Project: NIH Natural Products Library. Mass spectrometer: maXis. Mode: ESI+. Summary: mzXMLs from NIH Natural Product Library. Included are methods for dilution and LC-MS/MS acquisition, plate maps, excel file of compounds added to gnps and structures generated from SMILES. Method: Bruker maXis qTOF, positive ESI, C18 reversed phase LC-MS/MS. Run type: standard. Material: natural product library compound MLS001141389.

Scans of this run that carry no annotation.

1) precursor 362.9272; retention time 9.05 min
158.963:10000 | 226.945:3792 | 161.021:3464 | 156.076:3005 | 260.154:2942 | 263.171:2942 | 360.360:2681 | 334.154:2549 | 269.184:2418 | 360.114:2288 | 361.135:1765 | 348.160:1307

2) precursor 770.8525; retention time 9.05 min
226.950:10000 | 158.966:5000 | 430.915:2644 | 409.368:2438 | 389.151:2396 | 608.758:2273 | 226.801:2231 | 225.033:2190 | 108.084:2148 | 129.987:2148 | 413.259:1984 | 525.326:1984 | 416.993:1859 | 488.876:1859 | 127.087:1818 | 383.853:1818 | 422.200:1818 | 206.025:1777 | 123.908:1736 | 362.933:1736 | 404.293:1736 | 520.842:1653

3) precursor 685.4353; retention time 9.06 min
685.444:10000 | 226.950:3389 | 158.964:3057 | 682.466:2944 | 295.076:2834 | 683.458:2834 | 313.305:2778 | 224.064:2722 | 227.953:2666 | 650.360:2666 | 242.934:2556 | 135.004:2500 | 165.082:2500 | 360.326:2500 | 530.324:2444 | 568.744:2333 | 620.412:2333 | 343.116:2278 | 243.949:2222 | 497.264:2222 | 311.282:2167 | 681.581:2167

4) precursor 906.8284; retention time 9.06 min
226.952:10000 | 362.929:2871 | 430.915:2751 | 158.964:2153 | 285.115:1866 | 311.289:1698 | 431.910:1316 | 539.484:1316 | 485.902:1268 | 346.172:1196 | 294.941:1172 | 283.267:1124 | 330.262:1077 | 363.929:1077 | 423.190:1077 | 147.060:1053 | 166.877:1053 | 357.084:1053 | 597.365:1053 | 361.025:1005 | 383.167:1005 | 576.426:1005

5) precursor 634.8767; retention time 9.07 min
226.952:10000 | 158.965:5327 | 411.144:2148 | 593.362:1691 | 240.954:1490 | 242.958:1490 | 600.310:1461 | 134.126:1433 | 222.962:1404 | 136.002:1376 | 256.956:1346 | 598.891:1289 | 329.231:1261 | 604.834:1261 | 632.545:1261 | 105.933:1204 | 157.894:1204 | 299.946:1204 | 436.936:1204 | 631.579:1204 | 410.862:1175 | 287.946:1146

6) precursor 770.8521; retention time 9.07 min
226.951:10000 | 158.964:4783 | 362.931:3325 | 294.945:2328 | 498.905:1559 | 159.971:1227 | 197.978:1206 | 507.129:1122 | 228.091:1039 | 124.880:998 | 194.992:998 | 322.859:977 | 418.929:977 | 431.301:977 | 97.925:956 | 228.953:956 | 357.339:936 | 406.986:936 | 469.933:936 | 366.147:915 | 129.989:894 | 702.510:894

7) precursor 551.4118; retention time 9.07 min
551.409:10000 | 369.215:8065 | 548.618:6667 | 384.878:5376 | 181.081:4839 | 549.826:4839 | 226.941:4731 | 135.001:4624 | 219.127:4624 | 238.112:4624 | 296.338:4624 | 349.176:4624 | 538.239:4624 | 112.045:4409 | 220.901:4301 | 465.259:4194 | 497.165:4194 | 174.134:4086 | 383.201:4086 | 192.076:3978 | 254.239:3978 | 234.130:3871

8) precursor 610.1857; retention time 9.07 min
266.998:10000 | 221.084:8115 | 285.008:8052 | 226.951:7734 | 281.046:6665 | 400.981:6665 | 356.081:5283 | 607.414:5283 | 239.099:5156 | 355.069:5029 | 175.956:4968 | 268.998:4905 | 299.064:4465 | 416.036:4402 | 418.991:4402 | 149.047:4026 | 265.020:4026 | 229.183:3835 | 242.301:3774 | 608.422:3711 | 344.974:3523 | 357.072:3523

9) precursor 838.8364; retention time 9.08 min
226.951:10000 | 362.927:2856 | 158.965:2583 | 430.909:1483 | 227.953:1190 | 498.906:1135 | 528.866:952 | 558.856:842 | 771.474:842 | 267.159:824 | 431.922:806 | 501.310:806 | 240.131:787 | 393.326:787 | 507.133:751 | 587.003:751 | 817.963:751 | 298.301:732 | 447.896:732 | 707.049:732 | 173.106:714 | 228.951:714

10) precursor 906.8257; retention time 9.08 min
226.950:10000 | 158.963:5986 | 430.915:3208 | 362.924:2122 | 295.093:2020 | 167.056:1616 | 851.798:1616 | 540.413:1541 | 287.203:1439 | 566.891:1364 | 228.960:1338 | 309.129:1338 | 839.626:1313 | 250.158:1262 | 351.829:1262 | 175.954:1212 | 265.950:1187 | 541.449:1187 | 159.972:1161 | 355.059:1161 | 499.347:1161 | 205.077:1136

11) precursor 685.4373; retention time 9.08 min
685.436:10000 | 158.958:3252 | 329.246:2551 | 485.260:2305 | 542.630:2181 | 115.155:2098 | 226.956:2098 | 336.799:2098 | 490.879:2017 | 620.395:1975 | 465.250:1934 | 357.072:1893 | 129.989:1852 | 431.218:1852 | 683.422:1852 | 276.937:1770 | 572.384:1770 | 172.066:1687 | 683.526:1687 | 410.120:1646 | 552.400:1646 | 659.322:1646

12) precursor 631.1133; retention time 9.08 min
226.953:10000 | 158.963:8921 | 521.277:3113 | 353.354:2283 | 628.092:2241 | 431.185:2158 | 141.142:2075 | 629.395:2075 | 240.974:1992 | 629.095:1868 | 292.152:1785 | 162.943:1743 | 295.017:1743 | 475.181:1702 | 271.199:1660 | 269.134:1619 | 357.188:1577 | 242.950:1536 | 289.115:1536 | 447.239:1536 | 521.308:1536 | 357.143:1494

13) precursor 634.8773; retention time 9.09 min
226.954:10000 | 158.963:9102 | 242.948:1589 | 521.314:1276 | 632.434:1130 | 205.818:1067 | 123.040:1046 | 430.879:1004 | 252.863:983 | 227.955:941 | 228.957:941 | 160.969:920 | 230.931:879 | 613.715:879 | 283.263:858 | 240.955:816 | 333.240:816 | 631.583:795 | 282.279:774 | 547.406:774 | 631.888:774 | 633.345:774

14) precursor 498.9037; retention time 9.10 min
158.963:10000 | 226.953:9736 | 496.344:2996 | 143.123:2512 | 100.072:2335 | 159.986:2335 | 468.303:2026 | 252.872:1895 | 351.344:1851 | 184.887:1718 | 155.050:1674 | 316.008:1630 | 497.307:1630 | 302.114:1542 | 187.146:1410 | 173.082:1366 | 184.914:1322 | 203.066:1278 | 309.269:1278 | 227.954:1057 | 467.377:1057 | 435.236:925

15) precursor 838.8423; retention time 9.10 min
226.952:10000 | 362.929:3894 | 158.963:2527 | 430.907:2421 | 294.941:1242 | 179.045:1158 | 578.360:1158 | 118.128:1053 | 459.020:1053 | 440.893:1011 | 320.866:989 | 284.232:969 | 140.073:947 | 227.951:927 | 307.158:927 | 633.135:927 | 286.896:905 | 343.022:905 | 216.917:884 | 283.263:884 | 175.120:863 | 270.972:863

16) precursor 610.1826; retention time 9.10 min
281.046:10000 | 266.998:7769 | 285.010:6602 | 221.083:6309 | 239.097:5244 | 149.042:5146 | 357.073:4902 | 283.051:4417 | 355.069:4370 | 344.984:4272 | 299.065:4175 | 241.088:4077 | 222.083:3835 | 283.256:3787 | 207.038:3738 | 240.097:3738 | 286.007:3398 | 416.023:3252 | 402.966:3203 | 345.978:3059 | 402.996:3059 | 322.158:2961

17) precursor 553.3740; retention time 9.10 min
550.623:10000 | 551.650:4492 | 226.947:3259 | 298.338:2688 | 484.278:2512 | 369.209:2467 | 225.113:2379 | 158.971:2335 | 199.081:2335 | 299.358:2335 | 344.225:1982 | 353.230:1982 | 109.111:1851 | 525.068:1807 | 216.918:1763 | 483.262:1763 | 283.260:1630 | 315.170:1630 | 298.286:1586 | 420.461:1586 | 550.714:1586 | 311.298:1542

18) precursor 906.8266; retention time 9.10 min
226.951:10000 | 362.926:4714 | 158.960:3447 | 430.915:3257 | 294.944:2642 | 537.380:1628 | 164.011:1248 | 282.728:1141 | 537.435:1121 | 295.105:1099 | 118.914:1078 | 903.592:1078 | 339.929:1057 | 430.096:1057 | 539.373:1057 | 367.382:1036 | 482.318:1036 | 438.176:1015 | 474.924:1015 | 673.408:1015 | 299.074:994 | 319.168:972

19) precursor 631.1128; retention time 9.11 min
226.952:10000 | 158.964:7607 | 506.174:2354 | 230.949:2269 | 240.958:2269 | 106.949:2185 | 180.952:2185 | 260.095:2017 | 565.277:2017 | 629.403:1891 | 354.338:1848 | 593.400:1765 | 560.809:1722 | 375.197:1681 | 99.077:1638 | 359.871:1638 | 628.905:1638 | 595.748:1597 | 631.120:1512 | 216.923:1471 | 294.927:1471 | 308.205:1471

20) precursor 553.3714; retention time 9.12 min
550.626:10000 | 551.390:5771 | 551.632:5571 | 551.408:4631 | 226.948:4294 | 204.095:3557 | 550.816:3557 | 129.985:3489 | 158.961:3289 | 184.887:3223 | 197.977:3088 | 270.275:3088 | 298.335:3088 | 428.198:3088 | 551.825:3088 | 193.153:3020 | 338.826:2954 | 299.335:2886 | 306.263:2886 | 254.842:2751 | 311.300:2751 | 420.148:2686

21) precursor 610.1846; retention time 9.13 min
356.068:10000 | 357.070:7266 | 267.002:7222 | 149.045:5898 | 285.013:5469 | 300.063:4956 | 281.043:4402 | 147.063:4358 | 355.072:4060 | 239.094:3975 | 221.087:3845 | 401.995:3633 | 415.040:3547 | 400.987:3247 | 267.999:2905 | 326.967:2864 | 282.058:2649 | 301.085:2563 | 359.029:2393 | 207.038:2350 | 168.053:2222 | 542.635:2222

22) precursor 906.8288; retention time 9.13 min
226.950:10000 | 158.963:2900 | 362.923:2808 | 430.915:2406 | 228.960:1698 | 537.410:1650 | 498.913:1392 | 539.367:1321 | 904.693:1321 | 294.943:1273 | 507.173:1179 | 283.270:1085 | 623.900:1061 | 184.904:1038 | 361.364:1038 | 295.955:1014 | 761.883:1014 | 307.148:967 | 841.802:967 | 117.085:944 | 349.009:944 | 459.332:944

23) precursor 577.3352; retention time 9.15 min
242.958:10000 | 240.960:9497 | 222.949:6621 | 410.156:6577 | 170.937:3608 | 409.145:3105 | 243.968:2786 | 168.938:2466 | 186.956:2421 | 575.407:2283 | 371.164:2101 | 411.144:2101 | 137.058:2009 | 233.899:2009 | 385.180:2009 | 450.133:2009 | 158.965:1963 | 463.301:1963 | 135.004:1918 | 488.833:1918 | 532.370:1826 | 241.955:1781

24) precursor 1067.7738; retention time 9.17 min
553.372:10000 | 537.391:4797 | 555.377:3445 | 554.382:2756 | 551.415:2399 | 552.426:1592 | 539.395:1520 | 226.953:1306 | 552.468:1283 | 694.879:1259 | 538.405:1164 | 264.936:1140 | 592.823:1069 | 349.203:1045 | 270.875:998 | 320.985:998 | 463.759:998 | 456.814:974 | 556.367:974 | 592.777:950 | 626.429:950 | 912.849:927

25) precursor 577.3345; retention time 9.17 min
240.960:10000 | 411.144:8276 | 168.935:7070 | 158.967:5688 | 409.137:5347 | 243.960:4312 | 241.961:4224 | 147.077:4053 | 188.959:4053 | 557.005:4053 | 196.948:3879 | 575.398:3879 | 244.951:3794 | 177.977:3447 | 338.336:3447 | 577.335:3447 | 170.938:3362 | 186.937:3362 | 335.060:3362 | 575.523:3362 | 313.188:3276 | 264.904:3188

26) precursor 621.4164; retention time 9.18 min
240.962:10000 | 242.959:7534 | 577.339:6045 | 579.336:5615 | 621.414:5449 | 619.434:5317 | 411.146:3916 | 578.339:3362 | 409.143:3276 | 580.335:2808 | 170.940:2510 | 244.961:2468 | 283.261:2383 | 222.950:2256 | 576.387:2256 | 578.401:2256 | 331.087:2213 | 284.807:2170 | 339.142:2170 | 168.938:2042 | 126.919:1958 | 162.126:1958

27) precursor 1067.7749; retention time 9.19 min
553.370:10000 | 537.391:5596 | 552.415:3750 | 555.366:3032 | 554.376:2969 | 538.393:2905 | 551.421:2876 | 175.960:1937 | 202.059:1531 | 332.192:1531 | 539.398:1500 | 590.260:1500 | 540.538:1375 | 554.476:1375 | 488.041:1344 | 592.803:1344 | 265.968:1312 | 149.954:1282 | 313.178:1282 | 316.841:1282 | 460.828:1282 | 203.942:1250

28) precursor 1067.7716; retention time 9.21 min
553.367:10000 | 554.381:4075 | 537.391:3450 | 539.403:2075 | 226.953:2050 | 555.378:1975 | 552.404:1825 | 538.397:1725 | 551.403:1475 | 902.583:1450 | 408.743:1400 | 551.486:1324 | 662.609:1274 | 470.810:1175 | 555.451:1175 | 733.328:1150 | 158.964:1125 | 271.137:1100 | 306.898:1100 | 537.506:1075 | 96.927:1025 | 531.553:1000

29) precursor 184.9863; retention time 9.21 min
100.956:10000 | 169.075:3572 | 171.104:3215 | 126.964:2500 | 156.076:2500 | 114.950:2440 | 128.963:2380 | 148.966:2380 | 98.961:2084 | 116.973:1846 | 110.913:1786

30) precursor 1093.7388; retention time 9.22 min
577.334:10000 | 579.334:7925 | 578.348:4717 | 409.148:4348 | 240.960:3445 | 158.962:3210 | 412.143:2876 | 580.340:2307 | 174.947:2207 | 411.141:1940 | 531.112:1873 | 242.955:1805 | 581.368:1672 | 226.952:1639 | 553.385:1639 | 579.381:1605 | 403.957:1572 | 490.797:1572 | 527.810:1538 | 242.928:1438 | 299.947:1438 | 456.846:1405

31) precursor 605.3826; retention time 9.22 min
538.395:10000 | 537.399:8188 | 340.110:3223 | 603.463:3088 | 147.065:2954 | 285.009:2686 | 280.261:2617 | 539.402:2483 | 299.066:2416 | 573.314:2416 | 343.127:2281 | 355.078:2281 | 370.223:2281 | 605.379:2281 | 162.933:2214 | 177.041:2214 | 413.898:2147 | 234.957:1946 | 333.808:1946 | 536.884:1812 | 603.241:1744 | 197.001:1677

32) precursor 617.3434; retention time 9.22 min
240.958:10000 | 577.333:6963 | 579.334:4917 | 242.952:3535 | 331.166:3206 | 571.986:3206 | 265.257:2761 | 186.946:2651 | 309.035:2651 | 411.143:2651 | 276.062:2598 | 129.984:2542 | 214.780:2542 | 410.137:2487 | 614.383:2430 | 178.948:2375 | 231.011:2321 | 583.812:2321 | 571.352:2266 | 597.394:2266 | 615.207:2266 | 220.997:2209

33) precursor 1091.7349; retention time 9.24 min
577.328:10000 | 579.341:5376 | 578.334:4712 | 409.153:2900 | 580.340:2900 | 240.961:2537 | 411.146:2537 | 158.964:1782 | 438.824:1481 | 234.267:1450 | 408.759:1450 | 475.919:1420 | 202.803:1329 | 487.279:1329 | 362.925:1299 | 576.276:1299 | 494.339:1268 | 537.395:1268 | 410.140:1238 | 489.787:1238 | 556.356:1238 | 691.288:1238

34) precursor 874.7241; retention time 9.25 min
537.395:10000 | 538.400:4241 | 226.950:3560 | 537.449:2280 | 809.680:1801 | 536.736:1680 | 365.124:1600 | 871.563:1600 | 539.399:1560 | 242.934:1520 | 106.947:1440 | 359.128:1440 | 364.820:1400 | 692.671:1400 | 365.150:1360 | 407.099:1360 | 246.999:1320 | 463.471:1281 | 344.115:1240 | 560.782:1240 | 685.534:1200 | 744.732:1160

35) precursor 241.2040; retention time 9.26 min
123.116:10000 | 95.086:7856 | 103.911:6284 | 121.103:6284 | 104.061:6143 | 140.139:6143 | 170.082:6143 | 98.958:5142 | 105.068:5142 | 210.130:5142 | 223.114:5142 | 178.011:4856 | 184.001:4856 | 140.953:4714 | 225.788:4714 | 241.205:4714 | 139.114:3713 | 185.158:3572 | 219.001:3000 | 226.129:2856

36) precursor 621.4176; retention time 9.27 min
621.415:10000 | 242.961:8081 | 577.340:6162 | 240.956:6079 | 235.952:4561 | 317.017:4399 | 405.145:4319 | 619.412:4241 | 222.998:4160 | 339.915:3679 | 191.814:3601 | 233.190:3601 | 182.060:3521 | 131.998:3279 | 288.824:3279 | 409.154:3279 | 452.512:3201 | 579.344:3201 | 164.924:3120 | 404.148:3120 | 601.979:3120 | 619.469:3040

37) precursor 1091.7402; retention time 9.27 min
577.337:10000 | 579.336:5527 | 409.145:4236 | 158.963:3472 | 580.333:3235 | 226.946:3000 | 1065.854:2825 | 443.945:2705 | 129.991:2588 | 275.899:2471 | 337.871:2471 | 265.964:2354 | 240.964:2059 | 257.323:2059 | 537.375:2059 | 590.795:2059 | 440.981:2000 | 918.478:2000 | 352.913:1941 | 125.105:1882 | 408.827:1882 | 582.398:1882

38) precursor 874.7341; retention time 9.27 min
537.394:10000 | 538.396:3621 | 539.378:3440 | 333.880:1649 | 646.714:1577 | 540.401:1542 | 561.423:1542 | 221.980:1470 | 327.136:1470 | 400.802:1398 | 283.257:1362 | 413.136:1290 | 364.109:1255 | 523.829:1255 | 618.642:1219 | 362.929:1183 | 505.866:1183 | 662.797:1183 | 805.562:1183 | 240.906:1147 | 320.867:1075 | 158.963:1039

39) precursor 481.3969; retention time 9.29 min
166.858:10000 | 481.400:9762 | 289.119:9286 | 275.866:8810 | 280.940:8333 | 327.665:7619 | 342.271:7381 | 324.829:7143 | 464.358:7143 | 281.872:6429 | 326.283:3571

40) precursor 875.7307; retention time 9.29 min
537.392:10000 | 538.387:6133 | 465.787:3667 | 296.869:3467 | 485.335:3066 | 537.519:3000 | 676.579:2800 | 365.129:2666 | 539.422:2534 | 496.793:2400 | 365.148:2333 | 460.096:2333 | 226.950:2267 | 385.183:2200 | 445.805:2067 | 782.557:2067 | 398.801:2000 | 282.792:1934 | 383.474:1934 | 698.054:1934 | 786.230:1934 | 534.083:1600

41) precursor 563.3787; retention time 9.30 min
563.376:10000 | 107.087:4792 | 281.301:4792 | 410.858:4688 | 350.875:4583 | 560.791:4583 | 273.156:4062 | 337.110:3750 | 365.888:3645 | 406.853:3542 | 184.166:3230 | 411.976:2917 | 158.967:2605 | 561.187:2500 | 346.819:2188 | 357.132:938 | 357.173:938

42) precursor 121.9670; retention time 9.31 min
107.072:10000 | 106.066:3804 | 116.073:1414

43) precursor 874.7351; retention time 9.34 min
537.387:10000 | 538.383:5137 | 365.101:4312 | 256.957:4036 | 744.211:4036 | 539.386:3945 | 559.751:3945 | 583.211:3945 | 538.398:3669 | 501.115:3486 | 286.172:3303 | 361.168:3120 | 369.220:3027 | 543.777:2935 | 708.687:2844 | 712.336:2661 | 226.942:2477 | 331.108:2294 | 724.585:2294 | 231.225:2202 | 240.952:2111 | 428.829:2018

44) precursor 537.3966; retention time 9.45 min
537.396:10000 | 146.843:7529 | 458.101:7158 | 363.946:7036 | 377.287:7036 | 393.201:7036 | 450.128:7036 | 312.252:6914 | 501.226:6792 | 186.929:6543 | 430.818:6421 | 214.906:6294 | 232.926:6050 | 502.256:6050 | 97.998:5801 | 436.688:5801 | 443.841:5801 | 507.300:5801 | 354.857:5679 | 409.311:5679 | 336.855:5557 | 411.847:5557

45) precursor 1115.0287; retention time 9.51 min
194.036:10000 | 196.033:6841 | 176.022:1959 | 153.980:1821 | 164.977:1719 | 957.444:1719 | 625.886:1649 | 192.019:1547 | 197.034:1478 | 195.019:1443 | 198.117:1443 | 202.016:1443 | 996.478:1443 | 143.898:1340 | 113.072:1306 | 188.090:1306 | 112.086:1272 | 859.502:1203 | 174.994:1134 | 1092.222:1134 | 214.987:1100 | 175.016:1065

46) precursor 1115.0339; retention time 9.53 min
194.036:10000 | 196.032:4502 | 195.041:1968 | 392.791:1455 | 107.967:1375 | 811.074:1321 | 189.827:1294 | 233.048:1240 | 212.001:1186 | 131.849:1132 | 176.023:1051 | 193.024:997 | 320.179:970 | 405.859:970 | 563.742:970 | 202.016:916 | 831.493:889 | 884.651:889 | 158.966:836 | 334.117:836 | 811.834:836 | 151.016:809

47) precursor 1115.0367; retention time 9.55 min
194.036:10000 | 196.033:4526 | 192.035:1461 | 178.017:1433 | 154.051:1289 | 206.033:1261 | 187.097:1175 | 195.038:1175 | 152.116:1146 | 198.028:1060 | 812.117:1060 | 947.463:1031 | 204.030:1003 | 882.479:945 | 162.996:917 | 922.972:917 | 97.066:888 | 202.013:888 | 412.858:888 | 176.977:859 | 948.554:831 | 933.425:802

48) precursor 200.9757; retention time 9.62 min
128.953:10000 | 106.997:3809 | 159.971:3469 | 156.980:3264 | 115.980:3130 | 131.975:2722 | 130.966:2654 | 155.860:2654 | 101.950:2313 | 158.976:2313 | 146.963:2109 | 167.059:2109 | 114.961:1973 | 198.936:1973 | 96.941:1837 | 112.953:1837 | 140.950:1769 | 97.992:1293 | 168.203:1224 | 141.964:1021

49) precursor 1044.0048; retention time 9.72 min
124.997:10000 | 123.001:5977 | 894.540:5435 | 725.356:4890 | 823.197:4348 | 812.055:4238 | 775.774:4131 | 196.030:4021 | 840.579:3586 | 868.974:3586 | 953.832:3262 | 729.516:2283 | 820.635:2174 | 943.992:1848 | 873.656:1305 | 174.921:1087 | 943.907:544

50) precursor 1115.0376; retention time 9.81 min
194.037:10000 | 737.337:3440 | 196.034:2986 | 195.034:2262 | 178.019:2217 | 687.761:1946 | 446.659:1901 | 948.444:1720 | 192.021:1628 | 204.035:1628 | 105.976:1538 | 907.564:1538 | 256.823:1493 | 860.605:1493 | 391.994:1448 | 742.649:1357 | 821.800:1357 | 914.731:1312 | 845.712:1177 | 662.147:1086 | 989.705:1086 | 768.839:1041

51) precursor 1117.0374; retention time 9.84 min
194.034:10000 | 196.031:4900 | 198.114:4109 | 582.966:2920 | 176.028:2377 | 195.041:2129 | 280.104:1782 | 130.964:1732 | 193.043:1732 | 343.211:1732 | 896.285:1732 | 850.511:1683 | 347.172:1584 | 194.162:1534 | 638.833:1534 | 1056.908:1287 | 887.441:1238 | 876.347:1188 | 994.783:1188 | 196.083:1039 | 196.158:792 | 788.722:792

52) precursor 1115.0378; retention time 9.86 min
194.033:10000 | 196.033:3926 | 178.019:2903 | 195.042:2849 | 865.562:2527 | 125.009:2151 | 199.130:2097 | 204.035:2097 | 191.996:2043 | 673.864:1882 | 750.980:1882 | 939.491:1882 | 222.000:1774 | 876.995:1720 | 233.917:1613 | 197.040:1559 | 982.491:1505 | 926.724:1290 | 950.442:1237 | 987.432:1237 | 988.940:1022

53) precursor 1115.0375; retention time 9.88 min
196.033:10000 | 194.038:8164 | 277.193:3242 | 195.033:2920 | 115.992:2649 | 809.458:2649 | 309.195:2487 | 938.599:2324 | 596.483:2271 | 178.027:2217 | 204.021:2217 | 834.565:2054 | 202.010:1946 | 888.542:1946 | 537.408:1783 | 921.973:1730 | 1100.496:1676 | 935.602:1514 | 766.092:1460 | 957.818:1351 | 647.564:1027 | 792.128:973

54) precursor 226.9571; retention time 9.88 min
105.933:10000 | 180.952:6235 | 128.963:5591 | 167.919:4517 | 156.975:4409 | 97.968:4194 | 101.948:3979 | 138.961:3655 | 145.939:3440 | 185.924:3440 | 116.980:3225 | 117.937:3010 | 129.957:2903

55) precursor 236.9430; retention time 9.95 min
165.901:10000 | 183.913:9673 | 202.871:5220 | 213.918:5220 | 185.928:5000 | 101.954:4456 | 163.116:4456 | 204.932:4456 | 234.944:4348 | 177.924:4238 | 186.934:4238 | 201.920:4131 | 118.943:4021 | 198.925:4021 | 150.915:3696 | 193.896:3044 | 168.927:2827 | 178.918:2174
